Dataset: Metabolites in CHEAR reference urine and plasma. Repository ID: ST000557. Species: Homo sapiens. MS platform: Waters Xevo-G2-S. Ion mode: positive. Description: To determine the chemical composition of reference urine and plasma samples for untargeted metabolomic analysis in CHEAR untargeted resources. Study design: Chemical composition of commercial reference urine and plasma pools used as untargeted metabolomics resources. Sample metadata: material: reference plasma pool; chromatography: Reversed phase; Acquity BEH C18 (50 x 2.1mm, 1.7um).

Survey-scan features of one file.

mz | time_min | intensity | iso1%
145.079 | 6.20 | 1.7e2 | -
390.244 | 6.20 | 1.4e2 | -
420.162 | 6.22 | 3.3e2 | -
415.109 | 6.22 | 2.7e2 | -
144.068 | 6.22 | 2.1e2 | -
161.092 | 6.24 | 2.7e2 | -
298.166 | 6.24 | 1.5e2 | -
474.136 | 6.24 | 1.4e2 | -
171.155 | 6.24 | 1.0e2 | -
101.063 | 6.26 | 3.5e2 | -
139.999 | 6.26 | 3.0e2 | -
319.084 | 6.26 | 2.6e2 | -
557.139 | 6.26 | 1.1e2 | -
581.240 | 6.27 | 2.6e2 | -
144.983 | 6.27 | 1.7e2 | -
236.152 | 6.27 | 1.4e2 | -
194.134 | 6.27 | 1.4e2 | -
277.188 | 6.27 | 1.2e2 | -
222.106 | 6.27 | 1.2e2 | -
101.059 | 6.29 | 3.4e2 | -
305.138 | 6.29 | 2.4e2 | -
558.183 | 6.29 | 2.1e2 | -
258.134 | 6.29 | 1.8e2 | -
362.053 | 6.29 | 1.3e2 | -
258.092 | 6.32 | 2.7e2 | -
235.138 | 6.32 | 2.6e2 | -
139.988 | 6.32 | 2.5e2 | -
233.084 | 6.32 | 1.7e2 | -
333.150 | 6.32 | 1.7e2 | -
220.063 | 6.32 | 1.4e2 | -
214.254 | 6.34 | 2.2e2 | -
222.110 | 6.34 | 1.6e2 | -
415.100 | 6.36 | 2.3e2 | -
275.107 | 6.36 | 2.0e2 | -
214.971 | 6.36 | 9.1e1 | -
473.116 | 6.37 | 2.7e2 | -
161.086 | 6.37 | 2.3e2 | -
171.149 | 6.37 | 2.0e2 | -
415.230 | 6.39 | 3.2e2 | -
557.156 | 6.39 | 3.2e2 | -
473.131 | 6.39 | 2.5e2 | -
377.233 | 6.39 | 2.4e2 | -
130.161 | 6.39 | 1.6e2 | -
420.164 | 6.39 | 1.4e2 | -
139.983 | 6.39 | 1.3e2 | -
338.093 | 6.41 | 2.4e2 | -
557.217 | 6.41 | 2.4e2 | -
381.133 | 6.41 | 2.3e2 | -
365.144 | 6.43 | 3.1e2 | -
144.065 | 6.43 | 2.4e2 | -
311.172 | 6.43 | 1.1e2 | -
219.047 | 6.44 | 3.7e2 | -
200.208 | 6.44 | 2.6e2 | -
261.110 | 6.44 | 2.0e2 | -
311.185 | 6.44 | 1.8e2 | -
312.208 | 6.49 | 3.7e2 | -
79.058 | 6.53 | 2.8e2 | -
330.653 | 6.53 | 2.2e2 | -
654.215 | 6.55 | 2.6e2 | -
652.300 | 6.55 | 2.4e2 | -
75.010 | 6.55 | 2.4e2 | -
139.993 | 6.55 | 2.0e2 | -
355.110 | 6.57 | 2.9e2 | -
149.121 | 6.57 | 2.2e2 | -
149.113 | 6.58 | 1.9e2 | -
573.325 | 6.58 | 1.5e2 | -
337.184 | 6.60 | 1.7e2 | -
323.146 | 6.62 | 3.6e2 | -
354.066 | 6.62 | 2.6e2 | -
139.989 | 6.62 | 2.3e2 | -
468.322 | 6.63 | 2.4e2 | -
149.021 | 6.63 | 2.3e2 | -
295.072 | 6.63 | 2.0e2 | -
124.083 | 6.63 | 1.7e2 | -
317.134 | 6.63 | 1.6e2 | -
617.186 | 6.63 | 1.2e2 | -
304.085 | 6.63 | 1.1e2 | -
667.394 | 6.65 | 3.6e2 | -
118.093 | 6.65 | 3.6e2 | -
143.053 | 6.65 | 2.5e2 | -
116.054 | 6.65 | 1.8e2 | -
144.072 | 6.65 | 1.6e2 | -
219.052 | 6.67 | 3.7e2 | -
258.124 | 6.67 | 2.1e2 | -
304.105 | 6.67 | 2.1e2 | -
282.211 | 6.67 | 2.0e2 | -
171.153 | 6.67 | 1.6e2 | -
163.065 | 6.68 | 2.3e2 | -
518.334 | 6.68 | 1.1e2 | -
224.135 | 6.70 | 2.6e2 | -
301.097 | 6.72 | 3.5e2 | -
301.055 | 6.72 | 2.5e2 | -
617.219 | 6.72 | 1.4e2 | -
309.083 | 6.72 | 1.3e2 | -
365.169 | 6.73 | 1.8e2 | -
311.188 | 6.75 | 1.9e2 | -
258.133 | 6.75 | 1.2e2 | -
140.000 | 6.77 | 1.8e2 | -
315.337 | 6.77 | 1.5e2 | -
355.076 | 6.77 | 1.2e2 | -
